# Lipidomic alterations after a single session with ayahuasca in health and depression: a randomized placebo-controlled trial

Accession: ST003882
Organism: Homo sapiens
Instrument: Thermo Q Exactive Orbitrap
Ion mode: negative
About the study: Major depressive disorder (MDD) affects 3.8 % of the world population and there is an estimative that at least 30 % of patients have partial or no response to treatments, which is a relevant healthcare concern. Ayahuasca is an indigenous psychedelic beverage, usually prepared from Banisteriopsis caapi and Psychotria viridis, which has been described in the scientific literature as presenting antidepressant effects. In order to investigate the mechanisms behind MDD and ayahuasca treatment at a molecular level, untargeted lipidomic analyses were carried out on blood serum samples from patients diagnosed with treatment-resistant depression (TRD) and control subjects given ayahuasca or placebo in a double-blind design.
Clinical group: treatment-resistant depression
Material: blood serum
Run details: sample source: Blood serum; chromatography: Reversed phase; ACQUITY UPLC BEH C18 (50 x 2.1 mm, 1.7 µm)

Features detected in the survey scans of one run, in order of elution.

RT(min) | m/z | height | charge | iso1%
13.33 | 550.921 | 2.1e5 | - | -
13.33 | 455.014 | 2.0e5 | - | -
13.33 | 173.082 | 1.6e5 | - | -
13.34 | 254.961 | 4.9e5 | - | -
13.34 | 373.011 | 4.5e5 | - | -
13.34 | 178.943 | 4.5e5 | - | -
13.34 | 402.998 | 3.4e5 | - | -
13.34 | 688.989 | 3.1e5 | - | -
13.34 | 140.973 | 2.6e5 | - | -
13.34 | 656.967 | 2.6e5 | - | -
13.34 | 516.952 | 2.5e5 | - | -
13.34 | 196.952 | 2.0e5 | - | -
13.34 | 255.949 | 1.9e5 | - | -
13.34 | 210.932 | 1.8e5 | - | -
13.36 | 270.926 | 4.8e5 | - | -
13.36 | 434.932 | 4.4e5 | - | -
13.36 | 209.004 | 3.4e5 | - | -
13.36 | 416.974 | 3.4e5 | - | -
13.36 | 264.161 | 2.3e5 | - | -
13.36 | 492.961 | 2.3e5 | - | -
13.36 | 320.997 | 1.8e5 | - | -
13.36 | 285.065 | 1.6e5 | - | -
13.37 | 558.988 | 3.3e5 | - | -
13.37 | 389.077 | 3.0e5 | - | -
13.37 | 401.999 | 2.8e5 | - | -
13.37 | 183.033 | 2.5e5 | - | -
13.37 | 424.952 | 2.5e5 | - | -
13.37 | 375.203 | 2.3e5 | - | -
13.37 | 276.943 | 1.4e5 | - | -
13.38 | 291.008 | 4.8e5 | - | -
13.38 | 129.976 | 3.7e5 | - | -
13.38 | 211.134 | 2.5e5 | - | -
13.38 | 159.103 | 2.5e5 | - | -
13.38 | 192.995 | 2.1e5 | - | -
13.39 | 178.978 | 4.3e5 | - | -
13.39 | 519.031 | 3.6e5 | - | -
13.39 | 610.995 | 3.4e5 | - | -
13.39 | 361.990 | 3.3e5 | - | -
13.39 | 560.989 | 2.7e5 | - | -
13.39 | 613.002 | 2.5e5 | - | -
13.39 | 617.959 | 2.4e5 | - | -
13.39 | 352.978 | 1.9e5 | - | -
13.39 | 343.176 | 1.8e5 | - | -
13.39 | 592.971 | 1.8e5 | - | -
13.39 | 131.071 | 1.6e5 | - | -
13.41 | 434.948 | 4.5e5 | - | -
13.41 | 682.972 | 4.1e5 | - | -
13.41 | 541.973 | 3.9e5 | - | -
13.41 | 580.969 | 3.5e5 | - | -
13.41 | 213.077 | 3.1e5 | - | -
13.41 | 590.940 | 3.1e5 | - | -
13.41 | 462.969 | 2.9e5 | - | -
13.41 | 340.987 | 2.2e5 | - | -
13.41 | 488.936 | 2.1e5 | - | -
13.41 | 141.063 | 1.8e5 | - | -
13.41 | 433.208 | 1.8e5 | - | -
13.41 | 386.983 | 1.4e5 | - | -
13.42 | 428.915 | 4.2e5 | - | -
13.42 | 366.034 | 3.4e5 | - | -
13.42 | 205.962 | 2.5e5 | - | -
13.42 | 832.912 | 2.2e5 | - | -
13.42 | 336.932 | 1.8e5 | - | -
13.43 | 605.024 | 4.1e5 | - | -
13.43 | 351.016 | 3.7e5 | - | -
13.43 | 509.005 | 3.5e5 | - | -
13.43 | 510.918 | 3.2e5 | - | -
13.43 | 336.966 | 2.9e5 | - | -
13.43 | 376.987 | 2.7e5 | - | -
13.43 | 188.972 | 2.6e5 | - | -
13.43 | 575.954 | 2.5e5 | - | -
13.43 | 738.960 | 2.5e5 | - | -
13.43 | 433.020 | 2.3e5 | - | -
13.43 | 126.905 | 2.0e5 | - | -
13.43 | 848.879 | 1.9e5 | - | -
13.44 | 672.935 | 4.4e5 | - | -
13.44 | 379.004 | 4.4e5 | - | -
13.44 | 552.970 | 4.2e5 | - | -
13.44 | 427.002 | 3.6e5 | - | -
13.44 | 650.951 | 3.6e5 | - | -
13.44 | 189.980 | 3.0e5 | - | -
13.44 | 498.967 | 2.6e5 | - | -
13.44 | 750.909 | 2.5e5 | - | -
13.44 | 418.969 | 2.4e5 | - | -
13.44 | 225.113 | 2.3e5 | - | -
13.44 | 502.989 | 2.2e5 | - | -
13.44 | 352.918 | 1.8e5 | - | -
13.44 | 912.922 | 1.6e5 | - | -
13.45 | 754.938 | 4.6e5 | - | -
13.45 | 596.957 | 4.4e5 | - | -
13.45 | 542.992 | 3.2e5 | - | -
13.45 | 514.305 | 3.0e5 | - | -
13.45 | 785.007 | 2.7e5 | - | -
13.45 | 814.945 | 2.7e5 | - | -
13.45 | 301.002 | 2.7e5 | - | -
13.45 | 363.008 | 2.7e5 | - | -
13.45 | 529.038 | 2.3e5 | - | -
13.45 | 451.211 | 1.9e5 | - | -
13.45 | 429.250 | 1.8e5 | - | -
13.45 | 379.153 | 1.6e5 | - | -
13.46 | 472.969 | 4.2e5 | - | -
13.46 | 748.920 | 3.0e5 | - | -
13.46 | 206.980 | 2.4e5 | - | -
13.46 | 584.992 | 1.6e5 | - | -
13.46 | 666.921 | 1.1e5 | - | -
13.48 | 203.983 | 4.8e5 | - | -
13.48 | 756.996 | 4.4e5 | - | -
13.48 | 618.977 | 3.9e5 | - | -
13.48 | 732.945 | 3.5e5 | - | -
13.48 | 518.966 | 2.8e5 | - | -
13.48 | 216.986 | 2.8e5 | - | -
13.48 | 764.974 | 2.6e5 | - | -
13.48 | 583.029 | 2.5e5 | - | -
13.48 | 425.040 | 2.5e5 | - | -
13.48 | 657.958 | 2.3e5 | - | -
13.48 | 860.993 | 2.3e5 | - | -
13.48 | 367.029 | 2.3e5 | - | -
13.48 | 461.007 | 2.0e5 | - | -
13.48 | 449.098 | 1.8e5 | - | -
13.48 | 159.015 | 1.5e5 | - | -
13.49 | 221.999 | 3.9e5 | - | -
13.49 | 524.023 | 3.7e5 | - | -
13.49 | 219.999 | 3.6e5 | - | -
13.49 | 217.076 | 2.5e5 | - | -
13.49 | 508.937 | 2.4e5 | - | -
13.49 | 830.921 | 2.4e5 | - | -
13.49 | 509.253 | 2.3e5 | - | -
13.49 | 275.150 | 1.9e5 | - | -
13.49 | 433.244 | 1.4e5 | - | -
13.50 | 525.019 | 2.4e5 | - | -
13.50 | 194.928 | 2.3e5 | - | -
13.50 | 535.956 | 2.1e5 | - | -
13.50 | 636.975 | 1.9e5 | - | -
13.50 | 285.033 | 1.6e5 | - | -
13.50 | 239.096 | 1.5e5 | - | -
13.51 | 622.005 | 4.3e5 | - | -
13.51 | 519.002 | 3.9e5 | - | -
13.51 | 554.972 | 3.4e5 | - | -
13.51 | 379.988 | 1.8e5 | - | -
13.51 | 242.221 | 1.7e5 | - | -
13.51 | 197.963 | 1.7e5 | - | -
13.51 | 421.051 | 1.6e5 | - | -
13.53 | 616.987 | 2.4e5 | - | -
13.53 | 445.244 | 2.1e5 | - | -
13.53 | 478.229 | 1.8e5 | - | -
13.53 | 362.016 | 1.7e5 | - | -
13.53 | 173.004 | 1.5e5 | - | -
13.53 | 838.999 | 1.4e5 | - | -
13.54 | 854.977 | 4.4e5 | - | -
13.54 | 779.994 | 2.0e5 | - | -
13.54 | 475.255 | 1.9e5 | - | -
13.54 | 389.219 | 1.5e5 | - | -
13.55 | 224.993 | 4.5e5 | - | -
13.55 | 682.012 | 2.2e5 | - | -
13.55 | 419.229 | 1.9e5 | - | -
13.55 | 630.958 | 1.8e5 | - | -
13.55 | 317.197 | 1.6e5 | - | -
13.55 | 487.255 | 1.3e5 | - | -
13.55 | 275.026 | 1.2e5 | - | -
13.55 | 139.076 | 1.1e5 | - | -
13.55 | 227.053 | 1.1e5 | - | -
13.56 | 536.974 | 2.9e5 | - | -
13.56 | 243.160 | 2.0e5 | - | -
13.56 | 234.976 | 1.9e5 | - | -
13.56 | 520.997 | 1.8e5 | - | -
13.56 | 461.239 | 1.4e5 | - | -
13.56 | 371.171 | 1.1e5 | - | -
13.56 | 457.244 | 1.0e5 | - | -
13.57 | 264.946 | 4.6e5 | - | -
13.57 | 174.992 | 3.6e5 | - | -
13.57 | 389.182 | 2.5e5 | - | -
13.57 | 403.197 | 1.8e5 | - | -
13.57 | 361.223 | 1.7e5 | - | -
13.57 | 411.179 | 1.3e5 | - | -
13.57 | 317.124 | 9.2e4 | - | -
13.59 | 391.198 | 1.7e5 | - | -
13.59 | 174.955 | 1.2e5 | - | -
13.59 | 283.156 | 1.1e5 | - | -
13.60 | 220.011 | 1.9e5 | - | -
13.60 | 117.056 | 1.9e5 | - | -
13.60 | 229.108 | 1.6e5 | - | -
13.60 | 450.198 | 1.4e5 | - | -
13.60 | 347.171 | 1.4e5 | - | -
13.60 | 594.313 | 1.4e5 | - | -
13.60 | 871.691 | 1.2e5 | - | -
13.60 | 213.077 | 1.0e5 | - | -
13.61 | 217.086 | 4.5e5 | - | -
13.61 | 365.137 | 2.1e5 | - | -
13.61 | 489.270 | 1.8e5 | - | -
13.61 | 451.211 | 1.7e5 | - | -
13.61 | 331.176 | 1.6e5 | - | -
13.61 | 213.114 | 1.5e5 | - | -
13.61 | 407.184 | 1.3e5 | - | -
13.61 | 464.214 | 1.2e5 | - | -
13.62 | 670.574 | 3.3e5 | - | -
13.62 | 423.179 | 1.9e5 | - | -
13.62 | 494.225 | 1.8e5 | - | -
13.62 | 113.061 | 1.6e5 | - | -
13.62 | 417.249 | 1.3e5 | - | -
13.62 | 531.317 | 1.3e5 | - | -
13.64 | 660.553 | 4.2e5 | - | -
13.64 | 216.920 | 3.8e5 | - | -
13.64 | 751.568 | 3.3e5 | - | -
13.64 | 514.304 | 2.9e5 | - | -
13.64 | 517.301 | 2.1e5 | - | -
13.64 | 473.276 | 2.0e5 | - | -
13.64 | 777.615 | 2.0e5 | - | -
13.64 | 552.266 | 1.8e5 | - | -
13.64 | 375.239 | 1.6e5 | - | -
13.64 | 438.968 | 1.5e5 | - | -
13.64 | 467.205 | 1.3e5 | - | -
13.64 | 172.106 | 1.3e5 | - | -
13.64 | 539.345 | 1.1e5 | - | -
13.65 | 136.863 | 3.7e5 | - | -
13.65 | 216.986 | 2.4e5 | - | -
13.65 | 241.181 | 1.8e5 | - | -
13.65 | 429.249 | 1.5e5 | - | -
13.65 | 361.187 | 1.5e5 | - | -
13.65 | 436.182 | 1.3e5 | - | -
13.65 | 298.157 | 8.7e4 | - | -
13.65 | 415.196 | 8.3e4 | - | -
13.66 | 239.129 | 2.4e5 | - | -
13.66 | 227.092 | 1.3e5 | - | -
13.66 | 127.996 | 1.2e5 | - | -
13.66 | 855.980 | 1.0e5 | - | -
13.67 | 393.169 | 1.9e5 | - | -
13.67 | 275.150 | 1.4e5 | - | -
13.67 | 390.312 | 1.2e5 | - | -
13.67 | 285.134 | 1.2e5 | - | -
13.67 | 345.192 | 1.1e5 | - | -
13.67 | 231.124 | 9.6e4 | - | -
13.67 | 217.049 | 8.9e4 | - | -
13.69 | 140.973 | 1.8e5 | - | -
13.69 | 137.024 | 1.6e5 | - | -
13.69 | 525.018 | 1.4e5 | - | -
13.70 | 125.900 | 2.3e5 | - | -
13.70 | 283.155 | 1.1e5 | - | -
13.70 | 359.084 | 8.2e4 | - | -
13.71 | 127.897 | 1.6e5 | - | -
13.71 | 785.008 | 1.4e5 | - | -
13.71 | 327.145 | 1.3e5 | - | -
13.71 | 127.076 | 1.0e5 | - | -
13.71 | 285.994 | 9.4e4 | - | -
13.72 | 125.900 | 2.9e5 | - | -
13.72 | 173.082 | 2.6e5 | - | -
13.72 | 141.062 | 1.8e5 | - | -
13.72 | 171.027 | 1.7e5 | - | -
13.72 | 217.076 | 1.5e5 | - | -
13.72 | 141.024 | 1.3e5 | - | -
13.72 | 447.224 | 9.9e4 | - | -
13.72 | 232.998 | 8.2e4 | - | -
13.75 | 174.002 | 2.3e5 | - | -
13.75 | 247.014 | 1.7e5 | - | -
13.77 | 358.934 | 4.1e5 | - | -
13.77 | 352.917 | 3.7e5 | - | -
13.77 | 117.019 | 2.6e5 | - | -
13.77 | 282.948 | 1.9e5 | - | -
13.77 | 440.937 | 1.4e5 | - | -
13.77 | 260.954 | 1.2e5 | - | -
13.77 | 336.859 | 8.7e4 | - | -
13.77 | 229.181 | 8.5e4 | - | -
13.78 | 178.963 | 3.1e5 | - | -
13.78 | 434.920 | 2.1e5 | - | -
13.78 | 292.905 | 1.0e5 | - | -
13.78 | 256.946 | 8.0e4 | - | -
13.80 | 540.321 | 3.2e5 | - | -
13.80 | 216.910 | 1.1e5 | - | -
13.80 | 331.176 | 9.7e4 | - | -
13.81 | 257.212 | 8.3e4 | - | -
13.82 | 223.798 | 1.8e5 | - | -
13.82 | 147.963 | 1.3e5 | - | -
13.82 | 260.874 | 9.2e4 | - | -
13.83 | 253.145 | 8.1e4 | - | -
13.83 | 507.354 | 7.8e4 | - | -
13.85 | 241.039 | 8.4e4 | - | -
13.85 | 225.796 | 7.6e4 | - | -
13.88 | 137.061 | 7.8e4 | - | -
13.91 | 167.878 | 7.9e4 | - | -
13.92 | 273.098 | 7.9e4 | - | -
13.93 | 305.161 | 8.4e4 | - | -
